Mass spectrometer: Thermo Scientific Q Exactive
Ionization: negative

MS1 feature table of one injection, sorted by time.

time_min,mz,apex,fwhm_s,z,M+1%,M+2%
6.12,72.009,6.4e4,40,-,-,-
6.12,345.192,5.6e4,3,-,-,-
6.12,299.150,5.5e4,7,-,-,-
6.12,158.082,5.5e4,6,-,-,-
6.12,301.166,5.3e4,11,-,-,-
6.12,321.192,5.2e4,8,-,-,-
6.12,140.903,4.8e4,3,-,-,-
6.13,225.994,3.2e5,7,-,-,-
6.13,417.322,2.4e5,79,1,28,-
6.13,135.045,1.4e5,565,-,-,-
6.13,197.049,1.2e5,8,-,-,-
6.13,168.066,1.1e5,8,-,-,-
6.13,375.202,9.6e4,7,-,-,-
6.13,361.187,9.2e4,6,-,-,-
6.13,137.061,9.1e4,4,-,-,-
6.13,419.229,8.9e4,6,-,-,-
6.13,331.176,7.9e4,5,-,-,-
6.13,239.060,7.7e4,6,-,-,-
6.13,131.091,7.5e4,24,-,-,-
6.13,316.979,7.3e4,7,-,-,-
6.13,95.050,6.7e4,5,-,-,-
6.13,477.270,6.2e4,7,-,-,-
6.13,335.171,6.0e4,4,-,-,-
6.13,405.213,6.0e4,6,-,-,-
6.13,461.275,5.8e4,5,-,-,-
6.13,435.260,5.3e4,5,-,-,-
6.13,873.983,5.2e4,7,-,-,-
6.13,141.058,4.9e4,9,-,-,-
6.13,166.984,4.9e4,10,-,-,-
6.13,125.097,4.8e4,10,-,-,-
6.13,359.171,4.7e4,5,-,-,-
6.13,202.058,4.5e4,7,-,-,-
6.13,124.052,4.3e4,3,-,-,-
6.14,113.061,3.4e5,7,-,-,-
6.14,155.071,2.9e5,10,-,-,-
6.14,363.202,1.8e5,7,-,-,-
6.14,259.091,1.8e5,3,-,-,-
6.14,379.197,1.6e5,5,-,-,-
6.14,305.160,1.5e5,5,-,-,-
6.14,99.045,1.5e5,7,-,-,-
6.14,180.957,1.5e5,11,-,-,-
6.14,238.031,1.2e5,6,-,-,-
6.14,325.184,1.2e5,8,-,-,-
6.14,437.239,1.2e5,7,-,-,-
6.14,333.155,1.1e5,6,-,-,-
6.14,163.024,1.0e5,9,-,-,-
6.14,390.294,9.2e4,4,-,-,-
6.14,297.153,8.3e4,7,-,-,-
6.14,453.234,7.6e4,3,-,-,-
6.14,373.187,6.6e4,4,-,-,-
6.14,121.014,6.6e4,7,-,-,-
6.14,347.171,6.1e4,5,-,-,-
6.14,97.029,6.0e4,6,-,-,-
6.14,532.982,5.6e4,6,-,-,-
6.14,511.275,5.0e4,5,-,-,-
6.14,463.255,5.0e4,5,-,-,-
6.14,181.135,4.7e4,6,-,-,-
6.14,329.160,4.3e4,5,-,-,-
6.14,319.140,4.2e4,6,-,-,-
6.14,140.862,3.7e4,5,-,-,-
6.14,489.270,2.9e4,3,-,-,-
6.15,311.169,1.6e5,7,-,-,-
6.15,97.066,1.4e5,9,-,-,-
6.15,164.039,1.4e5,13,-,-,-
6.15,317.160,1.0e5,9,-,-,-
6.15,321.155,8.7e4,4,-,-,-
6.15,241.108,8.6e4,8,-,-,-
6.15,165.028,8.0e4,5,-,-,-
6.15,215.065,7.2e4,2,-,-,-
6.15,246.042,6.8e4,3,-,-,-
6.15,495.281,6.7e4,5,-,-,-
6.15,273.134,6.5e4,3,-,-,-
6.15,291.145,6.2e4,4,-,-,-
6.15,449.239,5.8e4,5,-,-,-
6.15,680.957,5.3e4,4,-,-,-
6.15,535.312,5.0e4,5,-,-,-
6.15,389.218,5.0e4,2,-,-,-
6.15,244.113,4.8e4,12,-,-,-
6.15,493.265,4.7e4,5,-,-,-
6.15,598.954,4.6e4,10,-,-,-
6.15,479.286,4.6e4,5,-,-,-
6.15,275.150,4.4e4,9,-,-,-
6.15,379.234,4.0e4,7,-,-,-
6.15,431.228,3.9e4,3,-,-,-
6.15,337.186,3.8e4,7,-,-,-
6.15,415.233,3.8e4,7,-,-,-
6.15,142.051,3.2e4,8,-,-,-
6.15,134.036,2.9e4,10,-,-,-
6.16,111.045,8.7e4,8,-,-,-
6.16,158.910,6.6e4,7,-,-,-
6.16,139.077,6.0e4,3,-,-,-
6.16,217.108,5.0e4,3,-,-,-
6.16,303.145,3.9e4,4,-,-,-
6.16,140.036,3.3e4,15,-,-,-
6.16,173.045,3.3e4,3,-,-,-
6.16,140.972,2.9e4,5,-,-,-
6.17,105.955,2.6e5,7,-,-,-
6.17,279.092,1.3e5,10,-,-,-
6.17,99.047,6.6e4,46,-,-,-
6.17,450.980,6.3e4,9,-,-,-
6.17,300.009,4.4e4,5,-,-,-
6.17,124.040,4.1e4,30,-,-,-
6.17,121.039,3.5e4,3,-,-,-
6.17,245.103,3.4e4,3,-,-,-
6.17,247.119,2.8e4,5,-,-,-
6.19,148.906,1.1e5,3,-,-,-
6.19,215.051,9.6e4,10,-,-,-
6.19,224.166,8.5e4,8,-,-,-
6.19,165.067,2.9e4,6,-,-,-
6.19,159.002,1.5e5,6,-,-,-
6.19,128.045,8.4e4,83,-,-,-
6.19,162.940,5.5e4,6,-,-,-
6.20,156.912,1.9e5,23,-,-,-
6.20,158.989,1.4e5,27,-,-,-
6.20,112.923,6.9e4,22,-,-,-
6.20,158.911,6.7e4,20,-,-,-
6.20,92.034,4.7e4,7,-,-,-
6.20,144.045,4.4e4,22,-,-,-
6.20,195.077,3.7e4,8,-,-,-
6.21,150.921,1.2e5,23,-,-,-
6.21,87.020,6.7e4,17,-,-,-
6.21,516.951,3.1e4,8,-,-,-
6.22,158.939,2.9e5,17,-,-,-
6.22,122.025,6.1e4,29,-,-,-
6.22,147.963,4.8e4,6,-,-,-
6.22,82.003,4.2e4,6,-,-,-
6.22,196.073,3.8e4,29,-,-,-
6.22,165.939,3.1e4,19,-,-,-
6.23,103.025,8.5e4,20,-,-,-
6.23,148.970,6.9e4,8,-,-,-
6.23,163.941,6.6e4,16,-,-,-
6.23,161.936,5.7e4,15,-,-,-
6.23,152.919,5.6e4,21,-,-,-
6.23,168.002,5.3e4,6,-,-,-
6.23,145.971,4.4e4,47,-,-,-
6.23,112.999,4.1e4,31,-,-,-
6.23,121.072,3.1e4,100,-,-,-
6.24,159.939,1.5e5,14,-,-,-
6.24,101.981,8.8e4,7,-,-,-
6.24,368.977,6.8e4,18,-,-,-
6.24,117.929,5.1e4,14,-,-,-
6.24,434.948,4.1e4,14,-,-,-
6.24,168.030,3.6e4,20,-,-,-
6.24,163.040,3.5e4,4,-,-,-
6.25,119.976,8.6e4,17,-,-,-
6.25,142.925,3.8e4,15,-,-,-
6.25,94.965,3.2e4,54,-,-,-
6.26,253.086,7.8e4,13,-,-,-
6.27,164.042,2.2e5,19,-,-,-
6.27,157.994,8.3e4,26,-,-,-
6.27,161.885,7.9e4,14,-,-,-
6.27,121.039,4.8e4,55,-,-,-
6.27,145.117,3.7e4,5,-,-,-
6.27,200.023,3.1e4,12,-,-,-
6.28,124.984,2.0e5,9,-,-,-
6.28,159.887,1.9e5,16,-,-,-
6.28,135.971,8.5e4,18,-,-,-
6.28,193.065,6.5e4,14,-,-,-
6.28,118.994,4.2e4,5,-,-,-
6.28,98.949,2.8e4,19,-,-,-
6.29,88.004,2.4e5,19,-,-,-
6.29,85.004,2.8e4,23,-,-,-
6.30,116.072,3.3e5,96,-,-,-
6.30,182.920,1.1e5,5,-,-,-
6.30,106.041,5.7e4,17,-,-,-
6.30,161.884,5.4e4,13,-,-,-
6.30,248.973,3.1e4,42,-,-,-
6.31,188.056,1.0e5,6,-,-,-
6.31,137.036,7.8e4,26,-,-,-
6.31,352.946,5.7e4,21,-,-,-
6.31,164.984,4.0e4,20,-,-,-
6.31,182.893,4.0e4,14,-,-,-
6.31,153.031,3.3e4,18,-,-,-
6.31,196.025,3.2e4,11,-,-,-
6.31,110.036,3.2e4,64,-,-,-
6.31,191.020,3.1e4,49,-,-,-
6.31,158.941,3.1e4,8,-,-,-
6.31,118.092,3.0e4,16,-,-,-
6.31,156.060,2.9e4,12,-,-,-
6.31,257.139,2.9e4,30,-,-,-
6.32,130.931,7.1e4,33,-,-,-
6.32,132.930,4.4e4,21,-,-,-
6.33,116.035,1.1e5,22,-,-,-
6.33,123.947,8.5e4,15,-,-,-
6.33,94.972,8.3e4,27,-,-,-
6.33,125.946,6.5e4,15,-,-,-
6.33,202.029,5.8e4,21,-,-,-
6.33,167.016,5.1e4,17,-,-,-
6.33,135.030,4.4e4,17,-,-,-
6.33,310.935,3.9e4,32,-,-,-
6.34,140.962,1.3e5,2,-,-,-
6.34,165.040,4.5e4,23,-,-,-
6.34,201.983,4.0e4,15,-,-,-
6.35,168.013,1.1e5,16,-,-,-
6.35,141.895,5.6e4,18,-,-,-
6.35,256.996,4.4e4,22,-,-,-
6.37,145.117,7.0e4,11,-,-,-
6.37,89.941,3.5e4,21,-,-,-
6.37,160.061,3.1e4,21,-,-,-
6.37,77.015,2.8e4,6,-,-,-
6.38,147.066,8.4e4,17,-,-,-
6.38,286.974,7.4e4,35,-,-,-
6.38,119.077,4.8e4,23,-,-,-
6.38,391.071,3.3e4,12,-,-,-
6.38,149.046,3.1e4,19,-,-,-
6.38,179.056,3.0e4,15,-,-,-
6.39,174.992,2.3e5,26,-,-,-
6.39,139.897,1.5e5,19,-,-,-
6.39,249.047,8.2e4,16,-,-,-
6.39,231.087,7.3e4,57,-,-,-
6.39,233.103,6.8e4,173,-,-,-
6.39,146.059,5.4e4,13,-,-,-
6.39,245.103,5.4e4,170,-,-,-
6.39,289.039,4.4e4,15,-,-,-
6.39,338.999,3.2e4,23,-,-,-
6.39,160.908,3.0e4,21,-,-,-
6.40,92.975,2.2e5,67,-,-,-
6.40,230.039,1.5e5,13,-,-,-
6.40,309.068,9.7e4,15,-,-,-
6.40,331.050,4.7e4,15,-,-,-
6.41,99.009,1.8e5,13,-,-,-
6.41,236.971,1.5e5,26,-,-,-
6.41,177.077,1.1e5,16,-,-,-
6.41,130.051,5.6e4,20,-,-,-
6.41,213.015,5.1e4,22,-,-,-
6.41,191.092,3.9e4,13,-,-,-
6.41,163.061,3.3e4,16,-,-,-
6.42,184.919,1.6e5,14,-,-,-
6.42,143.046,1.3e5,12,-,-,-
6.42,167.044,8.3e4,18,-,-,-
6.42,220.996,6.4e4,22,-,-,-
6.42,269.889,4.3e4,18,-,-,-
6.42,313.113,3.6e4,10,-,-,-
6.42,303.145,3.4e4,61,-,-,-
6.42,114.920,3.1e4,21,-,-,-
6.42,158.072,2.9e4,14,-,-,-
6.42,187.953,2.9e4,15,-,-,-
6.43,164.035,5.0e4,20,-,-,-
6.43,97.041,3.1e4,32,-,-,-
6.44,105.955,2.7e5,73,-,-,-
6.44,103.040,2.5e5,80,-,-,-
6.44,143.915,1.9e5,20,-,-,-
6.44,157.871,1.2e5,17,-,-,-
6.44,203.092,6.6e4,16,-,-,-
6.44,181.917,4.8e4,28,-,-,-
6.44,291.145,4.2e4,16,-,-,-
6.44,83.050,3.2e4,5,-,-,-
6.44,146.054,3.0e4,15,-,-,-
6.44,240.876,3.0e4,16,-,-,-
6.45,138.860,1.5e5,15,-,-,-
6.45,179.919,1.2e5,22,-,-,-
6.45,123.858,1.0e5,10,-,-,-
6.45,247.843,9.9e4,15,1,23,-
6.45,125.854,7.8e4,10,-,-,-
6.45,277.129,7.0e4,17,-,-,-
6.45,161.082,6.7e4,15,-,-,-
6.45,148.950,6.0e4,26,-,-,-
6.45,154.942,5.4e4,21,-,-,-
6.45,203.930,5.4e4,17,-,-,-
6.45,118.993,4.7e4,15,-,-,-
6.45,83.001,4.2e4,15,-,-,-
6.45,271.888,4.1e4,12,-,-,-
6.45,204.968,3.8e4,21,-,-,-
6.45,166.908,2.9e4,9,-,-,-
6.46,159.066,2.6e5,51,-,-,-
6.46,215.092,1.1e5,165,-,-,-
6.46,125.945,7.6e4,15,-,-,-
6.46,141.036,6.0e4,10,-,-,-
6.46,140.993,4.4e4,4,-,-,-
6.46,235.974,4.3e4,26,-,-,-
6.46,141.894,3.7e4,19,-,-,-
6.46,101.072,3.3e4,13,-,-,-
6.46,333.156,3.2e4,151,-,-,-
6.47,99.926,2.3e5,20,-,-,-
6.47,136.862,1.9e5,18,-,-,-
6.47,123.946,1.0e5,15,-,-,-
6.47,110.025,4.1e4,30,-,-,-
6.47,271.228,3.4e4,23,-,-,-
6.47,144.029,3.3e4,27,-,-,-
6.47,228.979,2.9e4,7,-,-,-
6.47,100.926,2.8e4,15,-,-,-
6.48,157.872,2.9e5,12,-,-,-
6.48,159.869,1.2e5,11,-,-,-
6.48,127.040,1.2e5,63,-,-,-
6.48,183.898,5.0e4,19,-,-,-
6.48,102.020,4.1e4,16,-,-,-
6.48,163.908,3.9e4,11,-,-,-
6.48,181.927,3.7e4,14,-,-,-
6.48,164.928,3.4e4,9,-,-,-
6.48,273.008,3.4e4,18,-,-,-
6.48,127.015,2.9e4,58,-,-,-
6.49,223.798,1.3e5,7,-,-,-
6.49,119.077,4.4e4,5,-,-,-
6.49,132.819,3.2e4,4,-,-,-
6.49,208.020,3.2e4,32,-,-,-
6.50,186.038,1.8e5,22,-,-,-
6.50,123.859,7.7e4,6,-,-,-
6.50,125.855,5.9e4,4,-,-,-
6.50,152.986,5.0e4,6,-,-,-
6.50,118.994,4.3e4,4,-,-,-
6.50,145.006,4.2e4,4,-,-,-
6.50,125.036,4.0e4,24,-,-,-
6.50,139.903,3.5e4,14,-,-,-
6.50,268.041,2.9e4,8,-,-,-
6.51,113.989,3.3e4,28,-,-,-
6.51,246.005,3.0e4,5,-,-,-
6.52,115.004,2.7e5,4,-,-,-
6.52,137.905,7.1e4,66,-,-,-
6.52,181.014,5.9e4,8,-,-,-
6.52,124.007,5.7e4,6,-,-,-
6.53,201.113,7.6e4,7,-,-,-
6.53,212.093,3.2e4,17,-,-,-
6.56,105.039,6.3e4,23,-,-,-
6.57,83.049,5.7e4,18,-,-,-
6.57,202.072,3.5e4,11,-,-,-
6.57,130.938,3.1e4,14,-,-,-
6.57,132.982,3.1e4,26,-,-,-
6.58,134.866,2.0e5,4,-,-,-
6.58,227.937,1.1e5,5,-,-,-
6.58,166.996,4.1e4,7,-,-,-
6.58,144.030,3.0e4,18,-,-,-
6.59,204.970,1.3e5,22,-,-,-
6.59,189.013,1.2e5,20,-,-,-
6.59,134.895,3.2e4,11,-,-,-
6.60,141.071,3.4e5,3,-,-,-
6.61,140.036,5.6e4,7,-,-,-
6.61,96.046,5.0e4,5,-,-,-
6.61,184.025,4.4e4,5,-,-,-
6.61,105.019,4.1e4,13,-,-,-
6.62,83.001,5.5e4,14,-,-,-
6.62,182.009,4.3e4,12,-,-,-
6.62,229.108,3.2e4,53,-,-,-
6.65,83.050,3.7e4,5,-,-,-
6.66,187.097,2.0e5,11,1,12,-
6.66,122.025,4.4e4,16,-,-,-
6.67,182.922,9.2e4,57,-,-,-
6.70,125.945,5.5e4,11,-,-,-
6.70,119.077,4.0e4,10,-,-,-
6.72,348.087,4.3e4,7,-,-,-
6.72,144.975,3.3e4,32,-,-,-
6.73,71.014,1.9e5,9,-,-,-
6.73,98.956,2.9e4,55,-,-,-
6.75,173.082,8.7e4,45,-,-,-
6.75,83.001,5.5e4,11,-,-,-
6.75,86.025,3.6e4,27,-,-,-
6.76,398.120,5.9e4,15,-,-,-
6.78,122.033,2.0e5,139,-,-,-
6.78,123.858,8.8e4,7,-,-,-
6.78,121.032,5.0e4,6,-,-,-
6.78,118.993,3.8e4,67,-,-,-
6.79,165.050,3.7e4,80,-,-,-
6.80,159.939,4.7e4,25,-,-,-
6.81,160.935,1.5e5,26,-,-,-
6.81,219.087,6.0e4,48,-,-,-
6.81,187.109,4.0e4,8,-,-,-
6.81,119.077,3.7e4,32,-,-,-
6.81,237.084,3.3e4,13,-,-,-
6.82,189.077,4.8e4,68,-,-,-
6.82,278.073,3.5e4,19,-,-,-
6.83,201.077,8.6e4,168,-,-,-
6.84,83.050,3.1e4,8,-,-,-
6.85,83.001,4.3e4,5,-,-,-
6.86,256.092,9.6e4,16,-,-,-
6.89,141.036,2.8e4,10,-,-,-
6.91,273.053,1.1e5,7,-,-,-
6.91,187.109,5.0e4,8,-,-,-
6.91,217.072,4.8e4,25,-,-,-
6.91,122.025,3.8e4,5,-,-,-
6.91,186.088,3.3e4,16,-,-,-
6.92,187.061,9.1e4,55,-,-,-
6.92,207.081,6.5e4,7,-,-,-
6.92,355.056,3.4e4,6,-,-,-
6.93,161.885,3.0e4,4,-,-,-
6.94,168.013,4.0e4,67,-,-,-
6.95,123.946,1.3e5,15,-,-,-
6.95,125.945,9.8e4,15,-,-,-
6.95,132.917,2.9e4,45,-,-,-
6.96,80.917,2.9e4,89,-,-,-
6.97,83.001,4.8e4,11,-,-,-
6.97,132.966,4.0e4,11,-,-,-
6.98,104.021,2.8e5,121,-,-,-
6.98,133.063,4.7e4,17,-,-,-
7.01,105.936,2.9e4,44,-,-,-
7.02,152.919,8.8e4,116,-,-,-
7.02,174.932,3.0e4,63,-,-,-
7.02,161.885,2.9e4,4,-,-,-
7.03,320.092,2.2e5,10,1,11,-
7.03,128.940,5.6e4,75,-,-,-
7.04,143.035,4.5e4,182,-,-,-
7.05,150.921,1.7e5,124,-,-,-
7.06,144.067,5.9e4,14,-,-,-
7.07,347.103,1.3e5,12,-,-,-
7.08,118.994,3.9e4,11,-,-,-
7.09,296.052,1.1e5,14,-,-,-
7.09,122.025,5.1e4,10,-,-,-
7.09,240.876,3.2e4,46,-,-,-
7.10,83.050,3.3e4,12,-,-,-
7.12,123.858,1.3e5,25,-,-,-
7.12,132.819,3.0e4,36,-,-,-
7.12,161.884,2.9e4,13,-,-,-
